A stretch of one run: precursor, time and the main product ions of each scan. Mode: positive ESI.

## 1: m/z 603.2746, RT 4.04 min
strong (>30%): 601.2816
medium (5-30%): 415.1632 263.0769 416.1678 459.2213 245.0675
weak (<5%): 543.2349 441.2426 508.7608 166.1317

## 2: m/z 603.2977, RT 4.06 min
strong (>30%): 603.2996
medium (5-30%): 601.2827
weak (<5%): 137.0608 145.0579 459.2243 120.0840 367.2280 441.2561

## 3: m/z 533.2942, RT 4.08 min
strong (>30%): 245.1144 296.1967 197.1288 159.1143 169.1327
medium (5-30%): 409.2814 227.1026 246.1147 297.1971 148.0595

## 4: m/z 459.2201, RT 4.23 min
strong (>30%): 459.2199
medium (5-30%): 457.2383 457.2090 136.0618 133.0975 150.0605 187.1473 133.0320
weak (<5%): 104.0525 213.1590

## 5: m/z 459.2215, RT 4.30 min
strong (>30%): 459.2195
medium (5-30%): 457.2115 457.1680 150.0581 383.1795
weak (<5%): 297.1593 136.0587 104.0565 137.0927 259.0928

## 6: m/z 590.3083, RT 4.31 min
strong (>30%): 587.3046 177.0345
medium (5-30%): 588.3067 463.2149 162.0219 231.1384 517.2187 343.1613 130.0458 179.0481

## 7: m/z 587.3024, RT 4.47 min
strong (>30%): 587.3036 585.2880
weak (<5%): 584.2781 425.2487 383.1733

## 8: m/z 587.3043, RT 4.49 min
strong (>30%): 587.3040 585.2883
weak (<5%): 425.2518 259.0786 383.1742 431.1939

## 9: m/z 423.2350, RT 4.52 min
strong (>30%): 423.2355
weak (<5%): 379.2129 421.2175 126.0917 275.1988

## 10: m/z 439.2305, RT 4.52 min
strong (>30%): 439.2320
medium (5-30%): 437.2150 423.2392

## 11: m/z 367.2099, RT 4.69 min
strong (>30%): 367.2079
medium (5-30%): 365.1962 349.1992 350.2041
weak (<5%): 208.1304

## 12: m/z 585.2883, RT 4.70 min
strong (>30%): 585.2885
medium (5-30%): 583.2714
weak (<5%): 569.2943 425.2490 184.0727 570.3044 461.1960 309.2069 259.0810 431.1833

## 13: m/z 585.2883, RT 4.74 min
strong (>30%): 585.2881
medium (5-30%): 583.2713
weak (<5%): 423.2392 487.2182 569.2933 459.1926 383.1815 385.1941 457.2014 501.2263

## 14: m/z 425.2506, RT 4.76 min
strong (>30%): 425.2498 423.2355
weak (<5%): 323.1475 269.1391 390.1971

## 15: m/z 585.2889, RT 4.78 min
strong (>30%): 585.2866
medium (5-30%): 583.2723 383.1774
weak (<5%): 497.2350 487.2115 365.1707 184.0759 483.2220 569.2943 425.2531

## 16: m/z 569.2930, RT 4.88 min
strong (>30%): 569.2932
medium (5-30%): 567.2770
weak (<5%): 551.2861 405.2287 337.1075 389.2366 259.0804 431.1870 184.0709 552.2815

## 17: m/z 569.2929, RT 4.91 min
strong (>30%): 567.2792 569.2932
weak (<5%): 405.2234 551.2827

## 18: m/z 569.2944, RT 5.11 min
strong (>30%): 569.2927
medium (5-30%): 567.2764
weak (<5%): 184.0732 367.1769 407.2369 259.0792 260.0852

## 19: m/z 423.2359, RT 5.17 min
strong (>30%): 423.2357
medium (5-30%): 421.2200 295.1534
weak (<5%): 325.1589 405.2271

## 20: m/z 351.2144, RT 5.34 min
strong (>30%): 351.2157 349.2005
medium (5-30%): 333.2057 119.0903 334.2097

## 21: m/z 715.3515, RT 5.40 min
strong (>30%): 715.3507
medium (5-30%): 409.2183
weak (<5%): 335.1850 553.2979 405.2271 349.1993 406.2277 410.2267 403.2109 137.0951

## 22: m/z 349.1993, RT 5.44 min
strong (>30%): 349.1988
medium (5-30%): 91.0533 105.0685 259.2078 309.1333
weak (<5%): 147.1169 149.1338 145.1071 313.1507 135.1169

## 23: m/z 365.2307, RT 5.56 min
strong (>30%): 365.2310
medium (5-30%): 105.0685 349.1736 159.1178 284.1293
weak (<5%): 275.2000 143.0852 156.0351 203.1031 158.9933

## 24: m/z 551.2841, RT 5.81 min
strong (>30%): 551.2828 184.0736
medium (5-30%): 259.2047 351.2511 133.0982 350.2413 147.1170 260.2139
weak (<5%): 389.2337 119.0865

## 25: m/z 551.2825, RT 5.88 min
strong (>30%): 551.2831
medium (5-30%): 184.0735 389.2316
weak (<5%): 239.0951 185.0799 390.2401 259.0811

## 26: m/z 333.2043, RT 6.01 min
strong (>30%): 333.2037 149.0590
medium (5-30%): 105.0350 331.1866 150.0624 149.0160 257.1105

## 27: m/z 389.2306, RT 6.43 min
strong (>30%): 389.2298
medium (5-30%): 387.2711

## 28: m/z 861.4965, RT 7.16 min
strong (>30%): 861.4962
medium (5-30%): 859.4820 815.4561 551.2811
weak (<5%): 816.4531 843.4921 552.2852 858.4670 857.4628 817.4601

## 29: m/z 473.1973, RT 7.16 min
strong (>30%): 473.1998 337.2088
medium (5-30%): 228.9817 154.9415 455.1877 172.9509 190.9615 136.9313 338.2071 210.9671

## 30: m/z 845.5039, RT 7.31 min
strong (>30%): 845.5024
medium (5-30%): 843.4822 842.4720 535.2894 184.0739 841.4722 337.2772 335.2606
weak (<5%): 313.2727 551.2867

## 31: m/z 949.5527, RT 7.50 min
strong (>30%): 219.1747 333.2433 607.4357 349.2378 275.2013 608.4380
medium (5-30%): 259.2062 625.4456 334.2463 220.1785

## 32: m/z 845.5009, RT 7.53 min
strong (>30%): 845.5015
medium (5-30%): 535.2880
weak (<5%): 551.2835 536.2924 843.4908 333.2046 552.2841 333.2439

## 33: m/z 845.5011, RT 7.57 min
strong (>30%): 845.5012
medium (5-30%): 843.4863
weak (<5%): 551.2817 535.2869 536.2939 552.2841 533.2763 184.0735 333.2006 333.2440

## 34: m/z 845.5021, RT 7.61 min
strong (>30%): 845.5006 843.4852
medium (5-30%): 313.2756 365.2317 273.1867 551.2733
weak (<5%): 603.4576 535.2888 349.2341 184.0728

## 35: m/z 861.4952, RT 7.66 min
strong (>30%): 861.4948 815.4579 859.4761
medium (5-30%): 816.4557 775.4263 843.4889 717.4224 313.2714 817.4661 716.4110

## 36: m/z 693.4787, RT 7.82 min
strong (>30%): 693.4764
weak (<5%): 437.1488 133.0996 229.1383 690.4301 177.1245 149.1302 691.3978

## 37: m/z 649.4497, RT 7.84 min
strong (>30%): 649.4476
medium (5-30%): 467.3739 173.1326
weak (<5%): 307.1944 647.3885 229.1390

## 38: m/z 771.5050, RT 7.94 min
strong (>30%): 609.4514 610.4547
medium (5-30%): 771.5040 611.4574 517.4055 591.4414
weak (<5%): 535.4152

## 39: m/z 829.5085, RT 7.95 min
strong (>30%): 829.5064
medium (5-30%): 535.2875
weak (<5%): 536.2922 827.4929 259.2036 333.1737 405.2282 610.4554 333.2418 611.4589

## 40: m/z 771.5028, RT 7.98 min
strong (>30%): 609.4507 610.4576
medium (5-30%): 771.5045 611.4628 591.4415
weak (<5%): 607.4306 517.4063 612.4696 121.0999 535.4143

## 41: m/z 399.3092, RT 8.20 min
strong (>30%): 399.3090
medium (5-30%): 175.0149 231.0759

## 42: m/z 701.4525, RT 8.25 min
strong (>30%): 701.4598 699.4437 603.4621
medium (5-30%): 698.4320 604.4661 349.2077 273.1861 335.2171 654.4042 313.2755

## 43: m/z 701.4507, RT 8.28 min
strong (>30%): 701.4607
medium (5-30%): 699.4426 603.4651 698.4260 313.2744 333.2058 273.1909 389.2358 604.4623 699.3561

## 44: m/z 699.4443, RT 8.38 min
strong (>30%): 699.4428
medium (5-30%): 697.4307 603.4615 611.3550 653.4149 347.1815 604.4608 313.2699 273.1833 612.3614

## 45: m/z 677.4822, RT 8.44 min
strong (>30%): 677.4796
medium (5-30%): 333.2415 259.2047 333.2017
weak (<5%): 133.1027 121.1027 567.4042 291.2005 131.0838 147.1154

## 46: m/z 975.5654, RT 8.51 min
strong (>30%): 975.5650
weak (<5%): 612.4681 335.2585 681.3466 973.5255 611.4678 697.3334 487.7607 336.2619 487.2603

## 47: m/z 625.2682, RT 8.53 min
strong (>30%): 622.0296
medium (5-30%): 623.0314 540.0075 625.2661
weak (<5%): 477.9894 558.0171 538.2568

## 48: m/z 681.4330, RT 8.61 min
strong (>30%): 681.4339
medium (5-30%): 333.2057 389.2270 371.2204 315.1953
weak (<5%): 316.1980 334.2077 335.2570 679.4495 273.1893

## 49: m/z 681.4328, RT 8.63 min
strong (>30%): 681.4340
medium (5-30%): 679.4889 315.1946 333.2058 371.2268 389.2264 679.4189 335.2206
weak (<5%): 316.1945 585.4499

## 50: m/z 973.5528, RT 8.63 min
strong (>30%): 973.5507
medium (5-30%): 971.5929
weak (<5%): 610.4623 969.5694 609.4470 970.5765 336.2633 219.1756

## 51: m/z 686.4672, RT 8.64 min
strong (>30%): 686.4662 683.4476
medium (5-30%): 335.2208 684.4517 391.2477 333.2040 336.2237 317.2121 389.2292 593.2182

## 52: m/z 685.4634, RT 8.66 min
strong (>30%): 685.4639 683.4476
medium (5-30%): 682.4403 333.2100 335.2168 389.2325
weak (<5%): 391.2443 587.4655 407.2385 585.4546

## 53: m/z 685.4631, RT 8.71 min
strong (>30%): 685.4646
medium (5-30%): 683.4503 333.2051 389.2331
weak (<5%): 587.4682 335.2177 334.2102 391.2434 275.1990 390.2297

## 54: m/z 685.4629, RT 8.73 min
strong (>30%): 685.4637
medium (5-30%): 683.4506 333.2038 389.2304
weak (<5%): 587.4647 334.2039 588.4679 275.1961 682.4316 335.2162

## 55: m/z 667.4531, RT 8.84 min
strong (>30%): 667.4546
medium (5-30%): 317.2085 373.2356
weak (<5%): 318.2117 374.2401 333.2449 622.0304 299.1966 664.4899 313.2781

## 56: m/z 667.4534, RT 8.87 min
strong (>30%): 667.4542
medium (5-30%): 317.2088 257.1897 665.4304 373.2341
weak (<5%): 313.2805 622.0258 239.1810 159.1187 374.2395

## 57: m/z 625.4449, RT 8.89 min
strong (>30%): 622.0287
medium (5-30%): 623.0324 540.0063
weak (<5%): 477.9906 558.0173

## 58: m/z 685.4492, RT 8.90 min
strong (>30%): 683.4473 587.4683
medium (5-30%): 275.2006 637.4066 335.2161 588.4739 313.2747 333.2060 391.2493 273.1845

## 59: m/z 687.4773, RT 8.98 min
strong (>30%): 687.4795 685.4631
medium (5-30%): 587.4727 335.2201 349.1977 275.1975 586.4527 684.4584 391.2427 588.4757

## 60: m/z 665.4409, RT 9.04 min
strong (>30%): 665.4384
medium (5-30%): 315.1938 371.2192 622.0352
weak (<5%): 663.4613 373.2378 316.1964 313.2747 571.4487

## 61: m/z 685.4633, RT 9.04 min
strong (>30%): 685.4639
medium (5-30%): 683.4473 585.4518 349.2019 586.4548 587.4598 273.1846 351.2188 347.2257 682.4431

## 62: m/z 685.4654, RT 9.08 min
strong (>30%): 685.4648 683.4503
medium (5-30%): 597.3717 585.4510 598.3763 273.1867 349.1991 589.4547 587.4645 119.0887

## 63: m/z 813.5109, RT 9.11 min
strong (>30%): 813.5120
medium (5-30%): 519.2924 535.2861
weak (<5%): 520.2973 536.2893 333.2450 811.4915 335.2577 336.2575 334.2491

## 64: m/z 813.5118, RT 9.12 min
strong (>30%): 813.5121
medium (5-30%): 535.2943 519.2922 811.4963
weak (<5%): 520.3003 536.2933 535.2355 184.0746

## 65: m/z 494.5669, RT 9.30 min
strong (>30%): 494.5650
medium (5-30%): 494.4488

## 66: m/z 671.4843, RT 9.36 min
strong (>30%): 671.4800 669.4681
medium (5-30%): 668.4564 375.2526 669.9448 333.2097
weak (<5%): 163.1514 389.2362 319.2296

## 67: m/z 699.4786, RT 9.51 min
strong (>30%): 699.4752
medium (5-30%): 575.5074 577.5156
weak (<5%): 203.0517 337.2776 313.2756

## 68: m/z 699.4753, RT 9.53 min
strong (>30%): 699.4765
medium (5-30%): 577.5200 573.4892
weak (<5%): 184.0734 365.2317 697.4689 95.0871 389.2567 313.1839 157.1017

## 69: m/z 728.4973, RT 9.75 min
strong (>30%): 728.4971
medium (5-30%): 603.5394 595.4724 604.5435 337.1062 599.5005 629.4810 337.2764 617.4528 148.9975

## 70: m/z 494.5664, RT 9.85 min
strong (>30%): 494.5676
weak (<5%): 242.2814

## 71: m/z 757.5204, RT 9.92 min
strong (>30%): 757.5190
medium (5-30%): 184.0737 755.4447
weak (<5%): 447.2994 571.4412 629.4442 185.0795 233.1721 563.3679 505.3456

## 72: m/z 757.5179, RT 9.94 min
strong (>30%): 757.5171
medium (5-30%): 184.0727 447.3000 755.4446
weak (<5%): 117.0890 505.3326 186.1246 629.4380 389.2469 148.9939

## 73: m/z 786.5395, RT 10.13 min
strong (>30%): 786.5385 184.0736
weak (<5%): 195.0067 563.3743 185.0785 447.2914 186.1248 783.5789 505.3322 621.4056

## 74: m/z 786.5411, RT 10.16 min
strong (>30%): 786.5392 184.0739
medium (5-30%): 335.2601 185.0767
weak (<5%): 783.5664 447.2885 784.5641 563.3721 503.3267 389.2531

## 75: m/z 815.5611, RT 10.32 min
strong (>30%): 815.5596
weak (<5%): 117.0924 389.2531 186.1236 505.3327 737.5118 184.0746 621.4124 337.1041 813.5064

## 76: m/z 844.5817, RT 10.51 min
strong (>30%): 844.5831
medium (5-30%): 563.3801
weak (<5%): 505.3377 679.4515 389.2503 621.4147 203.0526 233.1701 701.6453 117.0918

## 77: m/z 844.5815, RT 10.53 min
strong (>30%): 844.5798
weak (<5%): 117.0923 447.2967 389.2551 505.3322 157.1052 679.4581 737.5041 621.4153 795.5580

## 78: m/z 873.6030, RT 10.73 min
strong (>30%): 873.6005
medium (5-30%): 505.3372 186.1261
weak (<5%): 157.1031 184.0768 190.9013 621.4219 563.3757 795.5457 447.2894

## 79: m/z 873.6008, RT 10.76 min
strong (>30%): 873.6046
medium (5-30%): 621.4202
weak (<5%): 184.0734 563.3774 117.0902 186.1250 447.2922 795.5455 190.9046 679.4575

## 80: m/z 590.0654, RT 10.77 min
strong (>30%): 590.0651
medium (5-30%): 587.5425 505.3324 563.3748

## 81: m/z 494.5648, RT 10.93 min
strong (>30%): 494.5664
medium (5-30%): 336.8003
weak (<5%): 426.7980 381.8056 242.2849 270.3168 326.8231

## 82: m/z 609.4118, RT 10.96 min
strong (>30%): 609.4114
medium (5-30%): 447.2878
weak (<5%): 203.0525 310.3252

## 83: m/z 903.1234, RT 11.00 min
strong (>30%): 903.1250
weak (<5%): 901.6128 505.3321 447.2926 117.0930 563.3773 389.2523 331.2098 795.5372 679.4533

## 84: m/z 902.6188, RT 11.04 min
strong (>30%): 902.6191
medium (5-30%): 853.5949 117.0892 679.4550
weak (<5%): 505.3446 621.4089 737.4840 186.1246 563.3686 447.2913

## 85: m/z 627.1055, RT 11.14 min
strong (>30%): 624.0370
medium (5-30%): 447.2933 625.3984 624.3720 625.0322 506.3411 457.1917 389.2556 467.3095 563.3802

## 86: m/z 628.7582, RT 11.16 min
strong (>30%): 628.7584
weak (<5%): 505.3333 447.2903 621.4194 467.3054 438.2884 496.3248 389.2505 448.2966 563.3792

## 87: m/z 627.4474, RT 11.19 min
strong (>30%): 447.2941 624.0309 409.2664 505.3351 563.3745 621.4136 313.1934 186.1243 438.2857
medium (5-30%): 625.0358

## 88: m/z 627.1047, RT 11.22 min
strong (>30%): 624.0314 447.2940 389.2526 467.3065
medium (5-30%): 496.3375 505.3446 621.4246 409.7657 625.0305 563.3810

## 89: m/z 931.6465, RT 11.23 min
strong (>30%): 931.6403
weak (<5%): 475.2849 651.1974 175.1320 929.1606 99.0794 157.1006 563.3828 929.6710 417.2479

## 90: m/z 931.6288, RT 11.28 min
strong (>30%): 931.6362
medium (5-30%): 929.1421 591.3727
weak (<5%): 475.2894 533.3342 157.1221 928.6524 707.4582 476.2835 708.4563

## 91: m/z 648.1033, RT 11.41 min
strong (>30%): 648.1053
medium (5-30%): 505.3375
weak (<5%): 447.2950 389.2516 409.2698 563.3741 621.4142 337.1064 525.3458 380.2440

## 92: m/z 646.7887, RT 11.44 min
strong (>30%): 447.2954 467.3065 505.3452 409.7643 438.2911 409.2657 563.3782 621.4111 337.1078 380.2461

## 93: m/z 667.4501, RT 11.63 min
strong (>30%): 667.4498
weak (<5%): 389.2536 554.8753 447.2861 452.2788 505.3367 651.4366 651.7572

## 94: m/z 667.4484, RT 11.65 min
strong (>30%): 667.4525
weak (<5%): 621.4271 652.0991 447.2946 591.3716 351.2224 487.3284 651.4404 371.2445 409.7720

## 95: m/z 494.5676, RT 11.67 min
strong (>30%): 494.5688
medium (5-30%): 85.1017 90.9757

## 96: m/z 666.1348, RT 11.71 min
strong (>30%): 438.2849 621.4122 409.2672 447.2945 475.2833 389.2555 505.3374 157.1241 651.7712 649.4207

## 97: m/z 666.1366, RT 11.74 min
strong (>30%): 621.4241 563.3811 505.3298 467.8110 447.2870 380.2442 186.1220 651.4283 651.7681 409.2653

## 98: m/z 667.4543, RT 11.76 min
strong (>30%): 667.4542
weak (<5%): 467.3155 621.4211 563.3734 438.2888 351.2235 505.3371 389.2505 409.7768 467.8107

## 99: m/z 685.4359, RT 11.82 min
strong (>30%): 685.4360
weak (<5%): 609.3988

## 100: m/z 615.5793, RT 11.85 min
strong (>30%): 615.5800
weak (<5%): 615.4675

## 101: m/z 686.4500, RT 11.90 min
strong (>30%): 686.4487
medium (5-30%): 671.1052 533.3264 670.7795
weak (<5%): 452.2866 447.2898 671.4550 671.7843 481.3044 417.2407

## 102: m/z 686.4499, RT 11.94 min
strong (>30%): 686.4529
weak (<5%): 533.3266 423.2635 670.7762 481.8046 452.2885 418.2515 87.0414 409.2695 683.4354

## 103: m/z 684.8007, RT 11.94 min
strong (>30%): 438.2902 467.3038 481.3067 423.2654 389.2495 670.7764 533.3230 394.7534 525.3514 385.2430

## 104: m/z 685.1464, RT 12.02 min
strong (>30%): 621.4232 380.2477 496.3304 438.2881 447.2925 679.4600 467.3091 117.0912 380.7483 409.2658

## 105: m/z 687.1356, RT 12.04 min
strong (>30%): 687.1346
medium (5-30%): 685.4362
weak (<5%): 438.2863 447.2935 621.4171 175.1336 679.4570 371.2454 157.1053 563.3793

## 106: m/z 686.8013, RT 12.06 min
strong (>30%): 686.7999
weak (<5%): 679.4604 438.2904 467.3149 389.2468 409.2709 186.1239 505.3375 563.3804 621.4261

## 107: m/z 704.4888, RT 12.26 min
strong (>30%): 226.9512 394.2462 525.3259 389.2561 475.2876

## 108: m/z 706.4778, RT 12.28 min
strong (>30%): 706.4811
medium (5-30%): 438.2864
weak (<5%): 467.3094 380.2509 505.3308 409.2713 424.4543 525.3522 389.2493 409.7697

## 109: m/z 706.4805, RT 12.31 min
strong (>30%): 706.4814
medium (5-30%): 447.2914
weak (<5%): 621.4224 438.2874 496.3217 563.3645 525.3524 554.3764 612.4281 409.2676

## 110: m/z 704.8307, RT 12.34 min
strong (>30%): 438.2842 313.2025 621.4215 679.4603 563.3889 505.3368 467.3094 447.2878 438.7831 90.9761

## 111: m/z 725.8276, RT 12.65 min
strong (>30%): 725.8294
medium (5-30%): 148.9958 600.5133
weak (<5%): 685.4359 409.2696 661.5331 496.3322

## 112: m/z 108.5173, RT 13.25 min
strong (>30%): 99.9484 97.0087 72.9367 57.9361 106.0133 90.9482
medium (5-30%): 88.0014 102.9551

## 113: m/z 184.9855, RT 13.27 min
strong (>30%): 116.9716 113.9639 97.9684 131.9738
medium (5-30%): 118.9670 117.9792 118.9431 115.9789 126.9675 136.9524

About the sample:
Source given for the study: food metagenome
Acquired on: maXis
Material: Cucumber_raw
Dataset: Qemistree Food data set with inputs
